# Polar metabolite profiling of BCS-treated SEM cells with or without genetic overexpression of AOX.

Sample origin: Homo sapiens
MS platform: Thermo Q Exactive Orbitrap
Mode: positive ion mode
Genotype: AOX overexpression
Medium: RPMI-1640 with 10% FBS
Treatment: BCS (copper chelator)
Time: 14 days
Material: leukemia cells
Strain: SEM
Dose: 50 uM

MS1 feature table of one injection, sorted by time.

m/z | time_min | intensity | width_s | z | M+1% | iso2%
351.936 | 16.83 | 8.8e4 | 130 | - | - | -
274.994 | 16.83 | 5.5e4 | 139 | - | - | -
180.159 | 16.86 | 3.2e4 | 397 | - | - | -
122.006 | 16.91 | 3.6e4 | 234 | - | - | -
223.096 | 16.96 | 3.9e4 | 419 | - | - | -
198.001 | 17.20 | 6.0e4 | 133 | - | - | -
710.071 | 17.25 | 4.7e4 | 48 | - | - | -
165.087 | 17.28 | 1.6e5 | 31 | - | - | -
197.017 | 17.33 | 7.2e4 | 114 | - | - | -
244.932 | 17.33 | 3.3e4 | 221 | - | - | -
120.023 | 17.33 | 3.1e4 | 98 | - | - | -
452.879 | 17.36 | 5.7e4 | 117 | - | - | -
274.944 | 17.36 | 3.7e4 | 77 | - | - | -
438.839 | 17.38 | 3.7e4 | 52 | - | - | -
203.955 | 17.38 | 3.2e4 | 78 | - | - | -
297.959 | 17.41 | 7.0e4 | 111 | - | - | -
273.960 | 17.46 | 4.7e4 | 66 | - | - | -
119.039 | 17.46 | 4.4e4 | 91 | - | - | -
136.950 | 17.49 | 4.0e4 | 80 | - | - | -
374.901 | 17.51 | 1.5e5 | 84 | - | - | -
143.039 | 17.51 | 1.4e5 | 131 | - | - | -
161.050 | 17.51 | 6.6e4 | 87 | - | - | -
422.864 | 17.54 | 3.5e4 | 41 | - | - | -
418.891 | 17.54 | 3.2e4 | 72 | - | - | -
296.925 | 17.56 | 1.0e5 | 38 | - | - | -
202.921 | 17.59 | 1.0e5 | 51 | - | - | -
218.948 | 17.59 | 5.1e4 | 23 | - | - | -
362.896 | 17.59 | 4.9e4 | 14 | - | - | -
164.930 | 17.59 | 4.0e4 | 84 | - | - | -
398.870 | 17.62 | 4.2e4 | 6 | - | - | -
147.168 | 17.64 | 8.8e4 | 64 | - | - | -
414.848 | 17.64 | 4.3e4 | 9 | - | - | -
546.792 | 17.64 | 4.2e4 | 9 | - | - | -
464.842 | 17.64 | 3.9e4 | 8 | - | - | -
129.138 | 17.67 | 3.3e5 | 259 | - | - | -
203.223 | 17.67 | 4.4e4 | 18 | - | - | -
919.733 | 17.74 | 6.3e4 | 6 | - | - | -
177.054 | 17.74 | 5.3e4 | 458 | - | - | -
242.913 | 17.74 | 4.2e4 | 12 | - | - | -
280.161 | 17.77 | 8.2e4 | 476 | - | - | -
